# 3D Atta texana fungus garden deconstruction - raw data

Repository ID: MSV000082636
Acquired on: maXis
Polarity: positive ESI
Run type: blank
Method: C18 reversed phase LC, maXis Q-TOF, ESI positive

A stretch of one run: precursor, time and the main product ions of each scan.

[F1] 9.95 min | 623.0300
x = np.array([540.0052,623.0370,477.9916,558.0157,393.9685,455.9854,475.9946,413.9737,245.9355,331.9557,541.0056,415.9728,457.9864,351.9618,353.9564,287.9461,289.9402,476.9934,125.9935,352.9474,371.9735,391.9791,269.9372,336.9520,478.9907,494.0103,395.9659,204.9711,411.9829,349.9819,268.9868,285.9466,354.9420,520.0039,267.9425,333.9456])
height = np.array([999,952,496,437,326,253,229,174,138,131,124,120,100,89,89,88,86,83,73,68,68,65,58,57,56,56,54,52,51,47,47,46,46,46,45,43])

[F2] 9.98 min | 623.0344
x = np.array([623.0338,540.0071,477.9894,558.0126,475.9940,393.9714,455.9910,415.9741,413.9812,331.9522,541.0102,457.9813,395.9634,269.9347,353.9588,309.9540,274.9382,602.0225,349.9665,478.9934,204.9724,351.9579,290.9305,414.9686,478.9659,288.9297,311.9413,621.3831,252.9280,289.9404,371.9604,292.9191,245.9377,416.9512,416.9753,285.9498])
height = np.array([999,926,442,396,290,257,205,192,181,165,115,104,100,94,86,75,73,70,69,69,68,62,59,56,55,52,51,49,47,46,45,44,43,42,41,41])

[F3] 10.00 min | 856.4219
x = np.array([372.8848,390.8932,396.9171,414.9315,438.9640,456.9769,457.9789,373.8825,415.9313,374.8839,397.9181,392.8931,416.9311,391.8922,481.0141,167.0549,398.9182,432.9362,474.9943,354.8761,458.9846,283.0194,439.9762,359.0284,361.0311,541.0721,499.0391,482.0209,475.9841,523.0513,440.9631,483.0246,300.0641,476.9955,434.9438,501.0216])
height = np.array([999,707,663,656,406,324,267,231,207,178,165,153,149,130,129,120,115,105,102,100,91,82,80,73,68,68,67,66,64,64,63,62,58,56,54,52])

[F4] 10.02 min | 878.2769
x = np.array([239.0951,167.0558,637.0969,240.0968,549.0201,299.0602,225.0419,475.0047,415.0388,478.9604,355.0703,221.0824,460.9523,359.0307,480.9589,479.9606,551.0189,416.0359,550.0262,149.0441,417.0345,461.9572,357.0750,476.0044,300.0645,462.9512,638.0906,653.1166,595.2832,168.0559,429.0901,639.0992,493.0268,494.0097,223.0660,536.9641])
height = np.array([999,582,363,293,261,249,223,222,204,200,182,140,131,131,127,116,115,111,104,102,92,90,89,89,87,82,80,80,78,77,77,76,75,73,73,73])

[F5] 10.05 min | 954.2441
x = np.array([167.0562,239.0939,683.0061,594.9349,149.0448,608.9868,478.9650,684.0034,299.0655,596.9396,549.0211,418.9957,225.0417,355.0724,475.0051,773.0670,359.0243,168.0536,771.0746,610.9901,460.9563,595.9300,772.0646,147.0618,609.9858,685.0072,614.9474,135.0223,612.9519,300.0670,415.0388,613.9478,552.9778,461.9595,360.0427,221.0875])
height = np.array([999,603,424,404,378,318,297,239,226,218,203,183,178,175,166,165,144,140,137,135,133,132,124,106,106,104,97,96,88,87,87,87,86,82,80,78])

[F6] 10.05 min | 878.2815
x = np.array([239.0925,167.0539,299.0633,415.0353,460.9526,549.0260,478.9610,240.0980,637.0856,594.9286,225.0421,355.0661,595.9303,475.0071,281.0433,550.0252,359.0305,534.9743,418.9877,594.2670,480.9596,211.0143,612.9484,638.0837,301.0605,300.0610,876.2021,475.9998,241.0936,493.0086,461.9515,613.9590,494.0054,416.0341,551.0192,418.0343])
height = np.array([999,976,514,313,304,298,233,218,191,188,172,171,161,157,150,150,142,140,135,133,129,128,126,125,122,117,112,110,107,106,104,96,95,94,89,88])

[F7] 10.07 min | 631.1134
x = np.array([631.1125,109.1034,369.2843,201.1675])
height = np.array([999,89,55,36])

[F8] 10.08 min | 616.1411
x = np.array([616.1406,357.0682,358.0684,301.0585,241.0923,239.0950,356.0700,167.0552,287.0080,240.0961,300.0618,359.0663,285.0074,299.0606,302.0593,355.0701,286.0105,420.9941,169.0525,168.0562,305.0182,421.9912,288.0079,242.0922,422.9911,346.9724,303.0190,223.0803,303.0584,304.0213,289.0073,243.0913,306.0175,226.0415,227.0399,375.0800])
height = np.array([999,964,746,662,650,579,524,508,453,426,376,368,339,339,322,274,270,253,248,244,229,224,212,208,153,137,130,127,124,113,106,98,95,94,91,88])

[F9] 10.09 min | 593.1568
x = np.array([285.0104,299.0603,355.0699,239.0954,167.0549,303.0183,418.9942,356.0697,286.0121,357.0659,300.0654,266.9981,240.0962,344.9750,281.0518,225.0436,420.9936,287.0070,268.9778,419.9977,149.0448,304.0218,373.0815,241.0912,267.9981,221.0866,400.9886,168.0545,226.0470,359.0251,169.0504,374.0806,305.0161,417.0373,301.0627,402.9748])
height = np.array([999,935,892,732,532,360,299,282,265,229,195,163,133,117,107,107,107,105,94,93,83,82,66,65,65,63,59,54,41,38,36,35,34,33,32,31])

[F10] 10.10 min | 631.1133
x = np.array([631.1111,265.1990,207.1184,95.0869,182.0334,295.1126,218.1863])
height = np.array([999,73,70,68,67,61,54])

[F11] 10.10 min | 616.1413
x = np.array([357.0682,616.1401,358.0681,287.0075,241.0916,301.0597,356.0704,239.0955,240.0961,359.0643,286.0092,300.0635,167.0552,299.0614,421.9934,355.0702,302.0590,285.0112,242.0941,288.0079,420.9937,168.0557,169.0532,305.0155,303.0556,304.0219,418.0358,289.0057,375.0778,422.9881,149.0440,346.9745,419.9933,221.0831,417.0352,303.0216])
height = np.array([999,926,705,579,518,504,425,412,411,388,369,289,272,253,235,234,228,223,208,193,185,169,164,128,119,111,108,102,99,91,89,88,82,79,78,77])

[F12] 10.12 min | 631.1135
x = np.array([631.1149,613.3946,153.0884,203.1838,255.2421,269.2474,149.1322,227.1826,380.2278,95.0887,330.1127,241.1980,430.3364])
height = np.array([999,48,46,46,46,45,44,44,43,41,40,39,39])

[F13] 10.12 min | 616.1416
x = np.array([357.0680,616.1409,358.0688,301.0599,241.0928,239.0952,287.0076,356.0709,167.0558,359.0659,240.0969,299.0617,300.0638,302.0602,355.0710,286.0116,169.0534,421.9950,285.0091,420.9915,288.0078,242.0936,168.0564,422.9903,305.0197,289.0042,303.0591,375.0789,417.0335,243.0902,149.0457,376.0760,222.0849,346.9773,306.0181,304.0191])
height = np.array([999,931,814,608,559,528,494,474,431,408,381,341,334,281,278,277,260,258,251,249,207,199,185,140,136,130,122,109,106,104,104,99,97,96,96,95])

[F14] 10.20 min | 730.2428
x = np.array([237.0790,238.0804,239.0764,311.0954,223.0623,181.0704,240.0812,299.0606,355.0699,312.1009,224.0705])
height = np.array([999,211,100,47,30,20,17,17,13,10,10])

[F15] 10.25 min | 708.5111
x = np.array([495.2660,551.3292,607.3903,663.4514,608.3943,552.3308,496.2675,439.2031,664.4548,553.3324,609.3961,497.2694,440.2070,383.1388,665.4554,610.4165,308.1101,419.2253])
height = np.array([999,950,807,430,342,336,254,213,205,74,56,45,35,32,25,14,11,11])

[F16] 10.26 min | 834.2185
x = np.array([355.0694,299.0615,223.0659,356.0695,359.0289,371.1018,225.0432,297.0794,429.0847,372.0966,224.0668,360.0297,301.0598,285.0081,239.0995,300.0606,373.0950,281.0546,167.0553,357.0625,358.0723,287.0098,415.0363,445.1128,430.0914,303.0210,341.0248,767.4709,298.0680,268.9843,343.0086,374.1086,132.1005,374.0810,340.9951,739.3661])
height = np.array([999,834,511,348,312,311,262,231,199,156,148,143,140,135,130,120,119,119,110,99,98,97,90,90,84,80,65,57,57,56,51,49,46,44,43,42])

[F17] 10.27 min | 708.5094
x = np.array([551.3284,495.2653,607.3907,663.4531,552.3312,608.3948,496.2688,664.4576,439.2035,609.4003,553.3331,497.2728,665.4600,440.2053,383.1432,708.5082,363.1734])
height = np.array([999,965,790,453,327,309,282,221,180,69,63,55,49,34,26,12,11])

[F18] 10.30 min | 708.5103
x = np.array([495.2647,551.3279,607.3910,663.4522,552.3303,608.3931,496.2676,439.2023,664.4570,609.3941,553.3367,497.2798,440.2056,383.1395,665.4753,610.4062,554.3334,384.1363])
height = np.array([999,909,708,447,334,320,283,245,165,83,64,44,36,30,16,13,11,10])

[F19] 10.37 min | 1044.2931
x = np.array([239.0946,167.0553,683.0104,534.9634,299.0658,668.9538,771.0798,225.0401,594.9369,240.0944,608.9879,549.0215,221.0841,415.0346,670.9579,359.0291,149.0458,757.0237,684.0123,241.0938,595.9371,669.9585,758.0311,772.0712,418.9927,355.0697,147.0669,535.9707,789.0942,475.0028,479.9649,671.9476,596.9365,685.0096,787.0936,612.9443])
height = np.array([999,708,355,235,221,210,196,185,182,169,166,164,156,148,140,139,138,133,129,127,125,117,116,111,109,105,103,99,94,88,86,84,84,82,80,79])

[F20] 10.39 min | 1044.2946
x = np.array([239.0941,167.0557,299.0633,594.9401,771.0802,225.0426,684.0024,168.0557,772.0859,595.9272,221.0872,683.0140,549.0298,415.0355,668.9572,149.0438,240.0951,534.9623,475.0008,773.0694,757.0249,359.0272,536.9709,553.9794,535.9704,609.9921,418.9883,552.9721,845.0892,147.0629,669.9630,460.9561,789.0848,685.0112,550.0316,478.9727])
height = np.array([999,447,303,260,217,207,167,160,159,155,143,137,137,134,128,127,127,124,123,117,117,116,114,109,104,102,101,101,93,89,84,83,82,81,80,77])

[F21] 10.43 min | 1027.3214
x = np.array([541.1211,355.0707,371.1017,543.1195,542.1201,615.1441,429.0900,299.0635,467.1020,359.0319,507.0919,356.0694,508.0970,239.0937,1024.2085,167.0584,357.0641,373.0854,431.0786,509.1029,468.1027,544.1183,618.1453,372.1011,616.1439,430.0887,1023.2261,223.0586,617.1562,361.0254,300.0679,225.0382,415.0302,374.0882,581.1091,432.0880])
height = np.array([999,863,435,431,416,414,370,367,364,258,229,223,180,177,157,148,147,145,132,132,120,119,110,104,103,96,96,93,89,85,80,79,72,70,69,68])

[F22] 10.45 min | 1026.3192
x = np.array([541.1215,355.0692,542.1214,371.0995,543.1207,299.0613,356.0729,359.0324,615.1420,467.1018,429.0900,616.1349,507.0938,617.1373,430.0964,373.0856,509.0891,468.1037,239.0966,544.1138,297.0893,445.1226,360.0250,433.0797,581.1148,508.0916,357.0696,689.1556,225.0426,431.0792,469.0983,1023.2193,1022.2225,372.1078,1026.3177,1024.2056])
height = np.array([999,663,589,505,462,415,330,330,280,274,238,225,224,186,156,155,154,149,147,122,118,112,107,106,102,100,98,96,91,91,91,88,87,78,73,72])

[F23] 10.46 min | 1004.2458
x = np.array([1004.2438,355.0693,357.0681,356.0706,299.0622,359.0279,371.1010,373.0973,361.0274,372.1014,360.0295,431.0864,429.0880,358.0676,301.0592,223.0635,430.0884,300.0627,285.0099,447.1173,167.0549,445.1212,374.0919,446.1222,432.0894,239.0928,375.0825,225.0479,362.0277,297.0817,303.0180,224.0666,286.0071,448.1139,505.1057,415.0359])
height = np.array([999,868,686,646,444,434,407,351,330,291,264,262,245,236,215,211,203,198,152,141,138,117,117,96,92,91,90,90,87,80,63,62,59,58,56,55])

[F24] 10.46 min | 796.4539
x = np.array([294.9050,354.9604,336.9510,378.9983,295.9027,439.0546,397.0097,398.0103,356.9584,312.9301,296.9014,198.9765,481.1025,313.9216,422.0373,440.0590,577.4999,195.0018,355.9606,337.9605,420.0349,338.9504,399.0047,372.9781,421.0537,442.0604,330.9264,379.9927,222.9973,335.9380,337.9299,463.0991,383.0043,239.0903,441.0681,579.5256])
height = np.array([999,582,563,410,329,310,294,228,193,157,154,136,130,125,115,103,99,98,98,96,90,85,85,80,77,75,70,69,65,63,63,63,61,60,58,58])

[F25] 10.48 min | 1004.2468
x = np.array([355.0701,357.0680,356.0697,1004.2429,299.0614,359.0285,360.0289,361.0239,371.0991,300.0615,431.0892,373.0947,429.0884,167.0574,374.0965,358.0709,225.0433,447.1119,285.0081,301.0621,239.0948,430.0890,372.1025,223.0624,224.0603,286.0102,297.0856,375.0827,363.0236,432.0923,362.0258,302.0599,240.0961,445.1268,298.0867,449.1124])
height = np.array([999,753,671,585,568,433,390,359,323,288,276,248,242,235,218,195,186,180,174,173,167,165,157,129,123,118,114,113,108,96,89,80,78,69,64,64])

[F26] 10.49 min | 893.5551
x = np.array([539.2407,615.2576,893.5518,540.2416,616.2614,583.2362,541.2480,614.2554,617.2854,584.2262,538.2422,570.2567,240.0887,239.0835])
height = np.array([999,357,268,249,99,51,47,28,19,17,16,16,12,11])

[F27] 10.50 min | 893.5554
x = np.array([539.2401,615.2578,540.2444,893.5580,616.2607,541.2547,583.2355,617.2572,167.0574,614.2509,584.2271,538.2148,355.0785,125.0929,542.2477,427.1813,469.2136,543.2341,585.2639,286.0173,239.0925,241.0961,359.0174,555.2353])
height = np.array([999,373,347,277,132,76,55,45,34,23,15,14,14,13,13,12,12,12,11,11,10,10,10,10])

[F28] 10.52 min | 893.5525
x = np.array([539.2400,540.2429,615.2542,893.5517,616.2596,541.2452,167.0582,614.2471,583.2144,538.2288,542.2144,617.2638,542.2426,239.0872,301.0658,241.0895,164.9362,242.0993,359.0313,356.0716,557.2393])
height = np.array([999,410,287,202,118,97,33,29,28,20,17,15,15,14,14,14,13,13,13,13,11])

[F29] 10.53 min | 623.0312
x = np.array([623.0333,540.0045,558.0156,475.9970,477.9904,455.9835,331.9571,351.9589,393.9781,415.9675,413.9803,269.9368,290.9318,541.0128,289.9384,288.9372,329.9572,353.9486,354.9562,395.9566,352.0188,517.9891,227.9754,473.9971,435.9898,299.3103,433.9870,147.1179,99.9977,349.9747,208.9619,186.9632,371.9697,203.9615,133.9726,392.1942])
height = np.array([999,891,268,204,173,171,146,143,107,91,87,85,84,73,67,48,48,47,44,43,42,42,41,38,38,36,36,35,35,35,34,34,34,33,33,32])

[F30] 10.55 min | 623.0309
x = np.array([540.0048,623.0322,477.9859,393.9725,541.0159,475.9876,331.9583,558.0151,455.9870,415.9752,559.0233,494.0139,395.9638,353.9625,290.9280,520.0176,373.9632,287.9510,413.9727,269.9341,333.9513,245.9346,416.9622,125.9926,351.9567,398.9754,602.0286,434.9669,372.9703,267.9464,290.0092,291.9350,474.0003,247.9342,227.9554,414.9565])
height = np.array([999,872,391,316,302,295,247,217,190,169,143,127,122,109,105,102,101,94,89,87,83,81,79,76,75,75,73,70,70,68,67,61,61,60,58,57])

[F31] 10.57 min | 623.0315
x = np.array([623.0322,540.0029,558.0113,475.9987,477.9867,393.9704,331.9458,413.9817,541.0118,455.9868,395.9613,457.9859,269.9404,415.9707,353.9588,270.9845,539.9562,309.9508,478.9897,291.9349,212.9244,391.9713,456.9855,352.9486,371.9664,186.9594,351.9635,414.9613,274.9370,149.9928,498.9678,269.9964,168.0037,226.9735,161.1367,330.0332])
height = np.array([999,862,383,229,218,204,198,193,154,124,88,87,86,77,76,63,63,59,59,58,58,58,57,56,56,55,55,55,53,52,52,51,48,48,46,45])

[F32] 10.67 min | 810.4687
x = np.array([294.9061,336.9528,411.0278,354.9630,368.9796,393.0138,453.0685,397.0075,350.9659,295.9049,378.9985,312.9270,184.0706,338.9489,439.0526,337.9612,395.0210,296.9029,421.0544,412.0256,379.9992,435.0602,455.0721,519.1570,314.9051,331.9283,496.1187,356.9563,352.9636,381.0017,394.0256,370.9883,318.9463,413.0229,320.9501,419.2541])
height = np.array([999,470,409,321,297,296,277,270,223,216,196,172,166,165,164,153,143,129,128,123,121,113,108,108,104,102,93,83,82,82,82,71,64,64,62,62])

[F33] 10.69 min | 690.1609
x = np.array([361.0262,690.1595,360.0285,239.0946,362.0277,359.0281,357.0677,431.0865,240.0957,167.0558,241.0920,225.0426,432.0862,227.0385,358.0666,363.0253,356.0690,301.0588,226.0428,287.0064,299.0613,169.0517,355.0713,430.0891,285.0095,300.0638,168.0559,420.9937,433.0846,343.0136,286.0092,341.0187,421.9925,302.0605,228.0428,149.0439])
height = np.array([999,783,557,465,445,434,419,407,370,347,344,306,299,276,274,270,267,246,179,175,164,161,157,154,154,149,149,140,140,111,107,100,99,94,88,87])

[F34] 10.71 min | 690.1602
x = np.array([361.0260,690.1585,362.0274,239.0954,360.0289,359.0277,357.0680,225.0433,241.0928,431.0876,167.0547,240.0951,432.0870,227.0395,356.0714,363.0246,355.0720,358.0681,301.0605,299.0623,430.0913,226.0442,300.0628,287.0084,433.0866,420.9915,285.0078,359.0614,343.0163,168.0554,302.0610,169.0523,286.0096,421.9938,242.0949,149.0444])
height = np.array([999,736,531,471,445,439,391,357,343,332,331,324,321,279,267,233,226,226,206,196,181,170,160,152,149,146,138,136,132,117,116,113,110,109,94,85])

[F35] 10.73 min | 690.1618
x = np.array([361.0267,690.1587,360.0290,362.0273,239.0946,357.0689,167.0549,241.0919,359.0291,431.0869,225.0442,240.0962,432.0871,363.0238,355.0699,358.0666,301.0595,356.0695,227.0402,226.0441,300.0640,285.0103,299.0625,430.0904,287.0071,420.9912,242.0931,433.0876,169.0526,421.9897,302.0611,168.0577,429.0897,286.0081,343.0140,228.0398])
height = np.array([999,830,612,582,499,424,403,401,393,385,349,331,300,292,258,250,243,234,231,202,186,182,176,167,163,152,149,133,130,129,126,114,103,102,96,94])

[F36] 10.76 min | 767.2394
x = np.array([195.0029,595.4579,98.0702,101.0712,574.4937,96.0877,199.9801,195.9994,102.1306,577.5054,176.9889,137.1319,101.0500,169.0849,752.4305,699.3441,163.1444])
height = np.array([999,100,85,81,66,59,50,46,44,44,43,41,39,38,37,36,34])

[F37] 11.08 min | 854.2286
x = np.array([357.0698,355.0719,356.0728,854.2279,299.0636,301.0567,361.0255,359.0267,223.0641,373.0940,285.0107,360.0287,372.1012,358.0689,375.0970,287.0067,225.0440,447.1174,224.0613,431.0910,303.0229,227.0422,300.0599,286.0075,302.0543,167.0507,169.0503,359.0643,303.0609,268.9786,362.0254,429.0894,344.9887,371.0988,430.0859,363.0161])
height = np.array([999,936,822,733,661,607,579,540,518,480,409,408,340,337,283,281,252,246,237,229,228,226,224,208,188,180,178,173,158,146,138,135,127,118,117,114])

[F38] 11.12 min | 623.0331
x = np.array([623.0343,540.0060,477.9880,558.0211,475.9929,289.9445,541.0268,393.9687,269.9344,243.9351,457.9803,291.9341,540.9996,292.9205,311.9419,416.9664,188.0679,413.9742,167.1134,228.9937,415.9780,353.9527,111.0847,123.9992,455.9828,542.0117,132.9986,333.0178,456.0565,270.9870,498.0022,267.9380,167.0214,374.9745,188.0087,309.9430])
height = np.array([999,948,333,209,184,160,152,150,144,139,139,124,114,98,97,95,92,92,90,88,86,80,78,78,75,74,73,72,72,71,68,66,65,65,62,62])

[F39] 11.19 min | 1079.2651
x = np.array([355.0689,357.0688,356.0691,1079.2590,1077.2631,299.0647,359.0294,371.1022,358.0702,373.0984,431.0864,301.0624,360.0290,374.1022,223.0610,429.0890,372.1025,361.0320,300.0600,239.0938,375.0850,359.0657,446.1199,430.0846,224.0666,302.0629,285.0077,362.0211,376.0750,432.0957,225.0571,447.1139,297.0799,448.1257,303.0147,298.0889])
height = np.array([999,908,751,733,640,424,408,388,357,315,282,271,269,255,243,239,231,204,194,187,175,171,166,144,129,123,122,116,112,110,105,100,97,87,86,78])

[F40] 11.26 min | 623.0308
x = np.array([540.0040,623.0215,455.9899,393.9728,558.0200,413.9785,477.9818,541.0090,415.9660,457.9749,245.9480,243.9429,331.9525,309.9442,290.9318,353.9475,332.9600,478.9905,352.9395,476.0105,287.9433,351.9530,185.9472,311.2946,206.9694,395.9651,602.0274,621.3439,263.9479,169.0003,329.9460,371.9605,292.9260,308.9442,477.0036,495.9947])
height = np.array([999,665,418,323,277,274,262,258,246,197,186,183,167,153,140,140,137,136,134,127,109,108,100,84,83,83,81,77,75,73,70,70,69,69,64,61])
